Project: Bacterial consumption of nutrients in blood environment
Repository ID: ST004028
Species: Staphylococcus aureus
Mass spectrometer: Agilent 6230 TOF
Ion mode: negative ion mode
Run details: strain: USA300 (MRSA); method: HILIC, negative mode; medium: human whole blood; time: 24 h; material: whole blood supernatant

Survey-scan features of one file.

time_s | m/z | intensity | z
60 | 212.926 | 4.3e4 | -
60 | 194.934 | 4.0e4 | -
60 | 551.459 | 4.0e4 | -
61 | 173.007 | 1.4e7 | 1
61 | 329.151 | 1.7e6 | 1
61 | 129.018 | 1.1e6 | 1
61 | 85.029 | 5.4e5 | 1
61 | 373.102 | 4.6e5 | -
61 | 375.101 | 4.6e5 | 1
61 | 293.174 | 3.2e5 | -
61 | 111.007 | 1.5e5 | -
61 | 115.001 | 1.3e5 | -
61 | 351.226 | 8.3e4 | -
61 | 160.840 | 6.8e4 | -
61 | 162.837 | 5.7e4 | -
62 | 275.036 | 1.9e5 | -
62 | 163.038 | 1.0e5 | -
62 | 218.967 | 9.3e4 | -
62 | 135.969 | 9.2e4 | -
62 | 257.939 | 4.2e4 | -
62 | 219.974 | 3.7e4 | -
63 | 258.096 | 1.4e5 | -
63 | 365.207 | 1.1e5 | -
63 | 237.984 | 1.0e5 | -
63 | 294.074 | 6.2e4 | -
63 | 178.815 | 5.1e4 | -
63 | 367.203 | 4.3e4 | -
63 | 159.099 | 3.8e4 | -
64 | 165.053 | 1.3e6 | 1
64 | 201.031 | 1.0e6 | -
64 | 157.049 | 6.1e5 | 1
64 | 240.042 | 2.5e5 | -
64 | 204.063 | 1.8e5 | -
64 | 263.038 | 1.6e5 | -
64 | 457.234 | 1.2e5 | 1
64 | 189.072 | 1.2e5 | -
64 | 262.039 | 8.5e4 | -
64 | 124.982 | 6.2e4 | -
64 | 115.035 | 5.6e4 | -
64 | 280.059 | 5.3e4 | -
64 | 218.037 | 4.6e4 | -
65 | 175.059 | 1.9e6 | -
65 | 131.070 | 7.4e5 | 1
65 | 315.118 | 6.7e5 | 1
65 | 181.049 | 3.3e5 | -
65 | 169.043 | 2.7e5 | 1
65 | 217.026 | 2.5e5 | -
65 | 145.013 | 2.2e5 | 1
65 | 433.234 | 1.7e5 | 1
65 | 395.047 | 1.2e5 | -
65 | 229.052 | 1.1e5 | -
65 | 219.022 | 9.7e4 | -
65 | 409.234 | 5.6e4 | -
65 | 180.024 | 5.3e4 | -
66 | 103.003 | 8.2e5 | 1
66 | 117.054 | 7.2e5 | 1
66 | 153.031 | 5.1e5 | 1
66 | 117.018 | 2.7e5 | -
66 | 188.998 | 2.4e5 | 1
66 | 503.134 | 2.4e5 | -
66 | 149.026 | 2.3e5 | -
66 | 140.995 | 2.2e5 | -
66 | 185.003 | 1.9e5 | -
66 | 59.014 | 1.7e5 | -
66 | 87.008 | 1.4e5 | -
66 | 105.018 | 1.3e5 | -
66 | 131.033 | 9.9e4 | -
66 | 142.991 | 7.9e4 | -
66 | 215.037 | 7.9e4 | -
67 | 205.033 | 1.5e5 | -
67 | 1108.009 | 9.2e4 | 1
67 | 206.078 | 4.9e4 | -
67 | 179.034 | 3.9e4 | -
68 | 191.018 | 9.5e6 | 1
68 | 379.033 | 6.5e5 | -
68 | 161.044 | 3.8e5 | -
69 | 241.011 | 1.5e5 | -
69 | 416.131 | 1.3e5 | 1
69 | 347.144 | 1.2e5 | -
69 | 264.054 | 7.0e4 | -
69 | 448.305 | 6.1e4 | -
69 | 243.013 | 5.9e4 | -
69 | 212.012 | 5.8e4 | -
69 | 221.029 | 4.7e4 | -
69 | 208.072 | 4.0e4 | -
70 | 80.974 | 9.7e6 | 1
70 | 197.806 | 1.8e6 | -
70 | 125.000 | 1.5e6 | 1
70 | 89.024 | 1.4e6 | 1
70 | 195.809 | 1.3e6 | -
70 | 199.803 | 8.8e5 | -
70 | 147.028 | 7.6e5 | 1
70 | 200.096 | 3.2e5 | -
70 | 201.800 | 2.0e5 | -
70 | 132.867 | 1.5e5 | -
70 | 226.031 | 1.1e5 | -
70 | 92.927 | 9.7e4 | -
70 | 162.837 | 8.5e4 | -
70 | 160.840 | 8.4e4 | -
70 | 305.079 | 8.4e4 | 1
70 | 190.051 | 7.8e4 | -
70 | 193.814 | 7.5e4 | -
70 | 94.924 | 6.6e4 | -
70 | 194.056 | 6.5e4 | -
70 | 70.945 | 6.4e4 | -
70 | 390.086 | 6.1e4 | -
70 | 96.968 | 4.8e4 | -
70 | 72.942 | 4.5e4 | -
70 | 158.079 | 4.2e4 | -
70 | 241.756 | 4.2e4 | -
70 | 198.806 | 4.1e4 | -
70 | 201.096 | 3.8e4 | -
71 | 61.988 | 4.3e6 | -
71 | 174.038 | 3.1e5 | -
71 | 133.048 | 2.0e5 | 1
71 | 188.054 | 1.9e5 | -
71 | 195.033 | 1.3e5 | -
71 | 175.980 | 1.0e5 | -
71 | 174.838 | 6.6e4 | -
71 | 172.841 | 6.4e4 | -
71 | 75.008 | 4.6e4 | -
71 | 176.835 | 4.0e4 | -
72 | 955.972 | 1.3e6 | 1
72 | 147.063 | 7.2e5 | 1
72 | 153.867 | 7.2e4 | -
72 | 155.864 | 5.0e4 | -
72 | 245.053 | 3.8e4 | -
73 | 183.041 | 7.2e5 | 1
73 | 119.034 | 3.9e5 | 1
73 | 254.077 | 2.4e5 | -
73 | 155.010 | 2.2e5 | -
73 | 256.075 | 7.9e4 | -
73 | 495.302 | 5.2e4 | 1
73 | 157.009 | 4.9e4 | -
73 | 267.104 | 3.9e4 | -
73 | 163.034 | 3.9e4 | -
74 | 210.059 | 5.3e4 | -
74 | 161.985 | 3.6e4 | -
74 | 234.990 | 3.6e4 | -
74 | 182.028 | 3.5e4 | -
75 | 149.007 | 2.5e5 | -
75 | 144.922 | 1.3e5 | 1
75 | 223.045 | 4.2e4 | -
76 | 177.038 | 3.2e5 | 1
76 | 149.041 | 2.5e5 | -
76 | 228.985 | 9.7e4 | -
76 | 300.028 | 4.8e4 | -
76 | 485.281 | 4.3e4 | -
76 | 354.138 | 4.3e4 | -
76 | 255.079 | 3.9e4 | -
77 | 313.076 | 5.6e4 | 1
77 | 298.028 | 5.0e4 | -
77 | 256.963 | 4.8e4 | -
77 | 443.177 | 3.9e4 | -
78 | 214.955 | 6.2e4 | -
78 | 216.952 | 6.2e4 | -
78 | 359.050 | 5.8e4 | -
79 | 311.167 | 4.6e5 | 1
79 | 325.182 | 3.8e5 | 1
79 | 339.199 | 1.3e5 | 1
79 | 323.041 | 3.7e4 | -
80 | 297.151 | 1.6e5 | 1
80 | 593.476 | 5.3e4 | 1
80 | 539.428 | 4.3e4 | 1
81 | 135.028 | 9.6e5 | 1
81 | 134.892 | 5.8e5 | 1
81 | 190.018 | 2.1e5 | -
81 | 179.054 | 1.7e5 | -
81 | 271.065 | 7.9e4 | -
81 | 390.178 | 6.7e4 | -
81 | 160.059 | 6.3e4 | -
81 | 595.491 | 5.1e4 | 1
81 | 326.062 | 5.0e4 | -
81 | 132.029 | 4.7e4 | -
81 | 196.040 | 4.5e4 | -
81 | 112.039 | 3.9e4 | -
82 | 164.010 | 8.9e5 | -
82 | 128.034 | 8.7e5 | -
82 | 197.806 | 7.5e5 | -
82 | 195.809 | 5.8e5 | 1
82 | 199.803 | 3.7e5 | -
82 | 166.009 | 3.3e5 | -
82 | 200.096 | 2.2e5 | 1
82 | 257.076 | 1.9e5 | -
82 | 376.163 | 1.7e5 | 1
82 | 174.838 | 1.2e5 | -
82 | 209.029 | 9.9e4 | -
82 | 201.800 | 8.5e4 | -
82 | 370.159 | 8.2e4 | -
82 | 209.807 | 6.4e4 | -
82 | 422.111 | 6.2e4 | -
82 | 420.114 | 5.5e4 | -
82 | 209.958 | 5.0e4 | -
82 | 207.810 | 4.9e4 | -
82 | 85.029 | 4.9e4 | -
82 | 358.047 | 4.8e4 | -
82 | 207.961 | 4.7e4 | -
82 | 111.012 | 4.0e4 | -
82 | 355.202 | 3.6e4 | -
82 | 211.804 | 3.6e4 | -
